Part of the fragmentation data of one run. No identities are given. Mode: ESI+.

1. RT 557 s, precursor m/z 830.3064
mz = [654.2992, 655.3236, 648.9190, 486.9075, 652.3428, 715.4056, 639.3951, 325.0787]
ab = [100, 21, 11, 7, 7, 4, 3, 3]

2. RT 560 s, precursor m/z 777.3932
mz = [601.4117, 401.2922, 577.3052, 602.3879, 402.2870, 603.4172, 759.3375, 377.2035, 578.3345, 419.2288, 201.1170, 559.2733, 760.3718, 437.2857, 359.2864, 604.4812, 677.3663]
ab = [100, 88, 43, 32, 18, 15, 11, 10, 10, 8, 7, 7, 5, 4, 4, 3, 3]

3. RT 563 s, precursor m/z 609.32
mz = [592.3619, 507.3564, 509.3665, 590.3767, 591.4485, 593.3444, 409.2571, 407.3014, 423.2934, 307.3350, 508.3952, 510.3244, 589.2120, 523.2952, 309.2130, 323.2317, 392.2639, 490.3944, 492.3661, 355.1878, 424.2937, 427.3601]
ab = [100, 90, 89, 81, 52, 43, 41, 33, 33, 30, 29, 27, 27, 20, 14, 14, 12, 12, 12, 11, 9, 9]

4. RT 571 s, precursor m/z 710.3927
mz = [692.4061, 662.0240, 693.3928, 695.9631, 655.9911, 691.3198, 690.4182, 365.1597, 366.1402, 574.2809, 319.2734, 674.3340, 374.2014, 518.4028, 694.3776, 689.7705, 556.3300, 661.4137, 373.2808, 510.3423, 572.3549, 593.2556]
ab = [100, 66, 34, 29, 26, 20, 16, 15, 14, 13, 13, 9, 8, 8, 7, 7, 7, 7, 7, 7, 6, 6]

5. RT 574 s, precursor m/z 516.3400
mz = [484.3216, 319.2976, 200.1002, 333.1133, 318.2104, 400.1811, 485.3192, 401.2989, 201.1217, 498.2764, 334.1885, 497.1777, 409.2223, 500.2105, 496.2512, 499.2422, 301.1935, 385.2693, 434.1985]
ab = [100, 52, 46, 38, 29, 28, 28, 13, 12, 9, 9, 7, 6, 6, 6, 6, 5, 4, 3]

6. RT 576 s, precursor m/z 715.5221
mz = [521.2311, 695.2772, 522.1901, 503.2199, 623.3002, 696.3052, 698.3622, 593.1210, 697.3195, 523.2002, 485.1861, 684.3892, 624.2775, 594.2482, 233.1509, 699.3508, 504.2469, 349.1057, 625.3130]
ab = [100, 30, 23, 19, 11, 11, 9, 9, 9, 6, 6, 6, 4, 4, 4, 4, 4, 4, 3]

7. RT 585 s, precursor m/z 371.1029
mz = [355.0888, 356.1056, 357.0991, 259.0151]
ab = [100, 34, 16, 6]

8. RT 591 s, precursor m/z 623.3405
mz = [523.3238, 423.2818, 606.3790, 323.2730, 519.3707, 406.3730, 506.3717, 409.1982, 520.4070, 223.0815, 401.2906, 419.2971, 540.2532, 441.2827, 605.6941, 601.2836, 306.2290, 405.3777, 602.3270, 420.4029, 410.2648, 603.3868]
ab = [100, 60, 39, 28, 22, 13, 10, 10, 7, 7, 7, 6, 6, 5, 5, 5, 5, 5, 4, 4, 3, 3]

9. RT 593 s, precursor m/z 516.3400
mz = [484.3031, 319.2589, 200.1218, 333.1296, 318.2078, 485.3343, 400.2359, 401.2420, 201.1410, 334.1489, 498.3403, 497.1817, 409.1898, 301.2275, 496.2218, 500.2712, 385.3261, 499.2665]
ab = [100, 51, 41, 36, 27, 27, 23, 14, 11, 10, 8, 7, 6, 5, 5, 5, 5, 4]

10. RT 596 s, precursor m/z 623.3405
mz = [523.3542, 606.3604, 423.2939, 524.3816, 607.3622, 323.2334, 424.3019, 406.2271, 506.3474, 525.3733, 608.3380, 324.2523, 223.1614, 405.2527, 306.2610, 441.3015, 605.1976, 407.2520]
ab = [100, 81, 56, 28, 28, 23, 13, 12, 11, 7, 6, 6, 5, 4, 4, 4, 3, 3]

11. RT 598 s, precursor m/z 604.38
mz = [402.2791, 401.3477, 503.4503, 385.2939, 419.2510, 403.2867, 584.3470, 504.4191, 386.2776, 420.2773, 585.3566, 586.2445, 201.2493, 502.5401, 303.2848, 501.2131, 301.2225, 319.3115, 484.4263, 404.2856, 202.1779, 302.2375]
ab = [100, 61, 41, 37, 32, 21, 10, 9, 9, 9, 8, 6, 5, 5, 5, 4, 4, 4, 3, 3, 3, 3]

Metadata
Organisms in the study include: Streptomyces cattleya RLe1, Streptomyces mobaraensis RLe3, Streptomyces albospinus RLe7, Kitsatospora nipponensis RLe10
MS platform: Thermo Finnigan LTQ-FT-ICR
Medium: ISP-2 agar
Treatment: co-culture with Coniochaeta sp. FLe4
Project: Lychnophora Endophytes Coculture 01
